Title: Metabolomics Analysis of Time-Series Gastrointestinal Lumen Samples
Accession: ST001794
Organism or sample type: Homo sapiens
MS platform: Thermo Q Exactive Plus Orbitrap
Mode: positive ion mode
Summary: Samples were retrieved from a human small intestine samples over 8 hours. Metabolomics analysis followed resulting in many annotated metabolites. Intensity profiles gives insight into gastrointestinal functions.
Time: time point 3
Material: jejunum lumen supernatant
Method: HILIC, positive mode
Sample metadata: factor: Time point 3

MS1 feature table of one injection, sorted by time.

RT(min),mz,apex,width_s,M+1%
2.42,102.1279,1.2e6,9,-
2.42,160.0971,3.4e5,7,-
2.43,214.1494,5.6e5,7,-
2.43,214.0351,4.9e5,2,-
2.44,153.0662,6.0e5,8,-
2.44,440.3378,2.5e5,5,29
2.45,74.0966,1.9e6,4,-
2.45,412.3066,6.6e5,5,25
2.46,77.0388,1.6e6,5,-
2.47,613.3033,2.4e6,6,42
2.48,611.2876,4.0e5,6,-
2.49,88.1123,7.8e5,4,-
2.49,612.2944,4.6e5,6,-
2.49,568.2952,3.8e5,7,-
2.50,74.0966,1.8e6,2,-
2.50,198.1773,2.5e5,4,-
2.51,430.3901,5.8e5,3,-
2.51,92.0371,2.6e5,3,-
2.52,144.9825,1.2e6,19,-
2.53,214.1500,4.9e5,3,-
2.53,214.0355,4.0e5,1,-
2.55,74.0966,1.9e6,3,-
2.56,867.6478,1.2e6,5,60
2.56,456.3094,8.1e5,9,28
2.56,319.1659,2.6e5,15,-
2.56,426.3223,5.4e5,5,-
2.56,198.1772,2.4e5,5,-
2.57,102.1279,1.2e6,3,-
2.58,60.0447,9.9e5,6,-
2.59,77.0388,1.5e6,11,-
2.59,214.0311,5.2e5,2,-
2.60,74.0966,1.9e6,6,-
2.60,88.1123,8.5e5,10,-
2.60,402.3587,6.8e5,3,26
2.62,214.0347,5.9e5,5,12
2.65,61.0400,5.5e5,71,-
2.65,298.0975,5.3e5,5,-
2.65,102.1279,1.3e6,6,-
2.65,214.1472,6.3e5,19,11
2.66,163.1332,1.1e6,29,-
2.66,116.1436,2.4e5,58,-
2.67,131.1627,7.0e5,3,-
2.70,102.1280,1.3e6,5,-
2.70,412.3067,3.8e5,5,31
2.71,74.0966,1.8e6,2,-
2.73,79.0214,2.5e5,8,-
2.75,77.0388,1.5e6,5,-
2.75,174.0917,2.7e5,3,-
2.76,60.0447,8.4e5,2,3
2.78,74.0966,1.8e6,6,-
2.78,571.3142,2.1e6,8,22
2.79,214.0744,4.1e5,28,-
2.80,102.1280,1.3e6,6,-
2.80,88.1123,8.0e5,3,-
2.81,340.2603,7.9e5,8,21
2.82,198.1773,2.7e5,8,-
2.82,214.1454,5.4e5,5,-
2.83,135.1019,6.0e5,6,-
2.83,77.0387,1.6e6,6,8
2.84,214.0364,2.8e5,2,-
2.85,214.0323,6.3e5,16,-
2.86,118.0654,2.7e6,4,-
2.86,61.0400,8.5e5,10,-
2.87,88.1123,8.4e5,4,-
2.87,60.0447,8.2e5,2,-
2.88,313.1552,4.1e5,4,21
2.91,102.1280,1.3e6,7,-
2.91,338.3426,1.7e6,21,-
2.91,599.2878,1.2e6,5,32
2.91,62.0369,6.5e5,2,-
2.92,150.0587,2.4e5,5,-
2.93,214.0856,2.6e6,7,-
2.93,214.1480,6.1e5,6,-
2.94,274.1227,2.0e6,5,13
2.94,62.0370,1.1e6,4,-
2.94,398.3751,3.7e5,6,-
2.95,62.0433,1.6e6,6,-
2.95,481.2992,3.7e5,10,36
2.95,86.0602,2.3e5,7,-
2.95,534.3471,1.9e6,12,35
2.95,214.1022,1.1e6,64,-
2.96,274.2748,4.4e5,4,11
2.97,182.1908,6.7e5,4,13
2.97,214.1446,4.6e5,4,-
2.99,335.1246,4.8e5,6,-
3.01,214.0357,3.6e5,5,-
3.03,144.9825,1.2e6,24,-
3.03,198.1773,2.4e5,7,-
3.04,316.2313,5.1e5,3,22
3.04,77.0388,1.5e6,7,8
3.04,351.1348,3.0e5,10,-
3.05,163.1332,9.8e5,3,-
3.05,60.0447,8.4e5,12,-
3.05,465.3334,3.5e5,14,34
3.06,214.1476,5.6e5,4,12
3.07,214.0297,3.6e5,4,-
3.07,101.0793,6.6e5,41,-
3.07,207.1787,2.9e5,4,-
3.08,164.0743,2.7e5,4,-
3.09,144.9825,1.2e6,2,-
